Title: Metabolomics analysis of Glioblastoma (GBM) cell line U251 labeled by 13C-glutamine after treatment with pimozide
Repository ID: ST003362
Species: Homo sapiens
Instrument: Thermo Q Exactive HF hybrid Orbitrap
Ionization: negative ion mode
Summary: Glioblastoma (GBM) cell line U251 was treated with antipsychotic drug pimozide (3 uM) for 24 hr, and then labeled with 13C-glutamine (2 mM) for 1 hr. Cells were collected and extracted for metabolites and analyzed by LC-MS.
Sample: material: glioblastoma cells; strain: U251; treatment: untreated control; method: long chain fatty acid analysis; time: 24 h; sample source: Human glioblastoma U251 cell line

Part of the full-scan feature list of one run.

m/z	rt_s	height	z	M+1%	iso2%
409.311	1078	2.2e5	-	-	-
782.537	1078	2.1e5	1	48	-
485.385	1078	1.7e5	1	30	-
790.551	1078	1.7e5	-	-	-
598.506	1078	1.7e5	1	38	14
618.452	1078	1.5e5	1	37	-
660.462	1078	1.4e5	1	38	-
257.103	1078	9.8e4	-	-	-
791.538	1078	7.3e4	-	-	-
243.088	1078	7.2e4	-	-	-
201.077	1078	7.1e4	-	-	-
283.119	1078	5.8e4	-	-	-
407.315	1078	1.3e5	1	27	-
273.134	1078	9.9e4	-	-	-
499.400	1078	5.7e4	1	38	-
241.108	1078	5.6e4	-	-	-
714.556	1079	2.7e5	1	46	9
245.103	1079	1.4e5	-	-	-
255.088	1079	8.3e4	-	-	-
287.114	1079	6.1e4	-	-	-
612.524	1079	6.1e4	1	46	-
684.464	1079	5.9e4	1	49	-
393.299	1079	3.4e5	1	23	-
734.473	1079	8.7e4	1	45	-
393.268	1079	7.6e4	-	-	-
213.077	1079	6.5e4	-	-	-
299.114	1079	6.3e4	-	-	-
784.555	1079	6.2e4	-	-	-
229.108	1079	6.1e4	-	-	-
227.093	1079	6.0e4	-	-	-
242.176	1079	8.9e4	-	-	-
289.130	1079	5.9e4	-	-	-
713.485	1079	6.0e4	-	-	-
695.288	1079	6.5e4	1	33	-
794.573	1080	9.7e4	1	47	-
315.145	1080	6.5e4	-	-	-
694.285	1080	1.8e5	-	-	-
758.537	1080	3.1e5	1	55	-
363.327	1080	1.9e5	-	-	-
485.274	1080	1.9e5	1	41	-
475.360	1080	1.7e5	1	30	-
365.268	1080	1.6e5	1	27	-
529.279	1080	1.2e5	-	-	-
254.101	1080	1.2e5	-	-	-
325.184	1080	1.1e5	-	-	-
431.315	1080	7.4e4	1	32	-
493.352	1080	6.1e4	-	-	-
241.033	1080	6.0e4	-	-	-
411.348	1080	3.4e5	1	27	6
798.529	1080	2.6e5	1	45	-
777.567	1080	7.6e4	-	-	-
311.169	1080	6.7e4	-	-	-
273.098	1080	6.6e4	-	-	-
738.508	1080	6.3e4	-	-	-
297.244	1080	5.4e4	-	-	-
479.336	1081	1.2e5	-	-	-
528.464	1081	7.5e4	1	35	-
323.221	1081	3.5e5	1	21	-
256.237	1081	1.5e5	-	-	-
743.526	1081	1.4e5	-	-	-
764.524	1081	1.4e5	1	53	-
381.338	1081	1.1e5	1	28	-
768.561	1081	9.7e4	1	51	31
715.493	1081	8.3e4	-	-	-
200.130	1081	6.8e4	-	-	-
737.497	1081	6.5e4	-	-	-
271.119	1081	5.6e4	-	-	-
748.515	1081	2.8e5	1	46	-
277.181	1081	1.9e5	1	21	-
215.093	1081	1.7e5	-	-	-
403.307	1081	1.6e5	1	24	-
293.176	1081	1.5e5	-	-	-
596.336	1081	1.4e5	1	33	-
740.525	1081	1.3e5	-	-	-
337.236	1081	1.3e5	1	20	-
741.515	1081	1.1e5	-	-	-
792.557	1081	8.2e4	-	-	-
752.548	1081	7.9e4	1	50	-
231.088	1081	7.7e4	-	-	-
599.454	1081	7.5e4	1	34	29
309.171	1081	7.5e4	-	-	-
556.477	1081	7.0e4	1	37	-
417.322	1081	6.6e4	-	-	-
625.467	1081	6.4e4	1	48	-
744.547	1081	6.3e4	-	-	-
339.327	1081	6.1e4	-	-	-
793.550	1081	6.1e4	-	-	-
742.535	1081	5.7e4	-	-	-
496.438	1081	5.5e4	-	-	-
766.544	1081	1.9e5	1	51	-
569.450	1081	9.4e4	1	30	-
780.518	1081	7.0e4	1	58	-
623.452	1081	6.2e4	-	-	-
549.463	1082	1.1e5	1	37	-
744.559	1082	7.3e4	-	-	-
542.435	1082	5.6e4	1	39	52
551.469	1082	9.8e4	-	-	-
596.492	1082	7.2e4	1	43	-
259.119	1082	7.9e4	-	-	-
620.453	1082	5.5e4	-	-	-
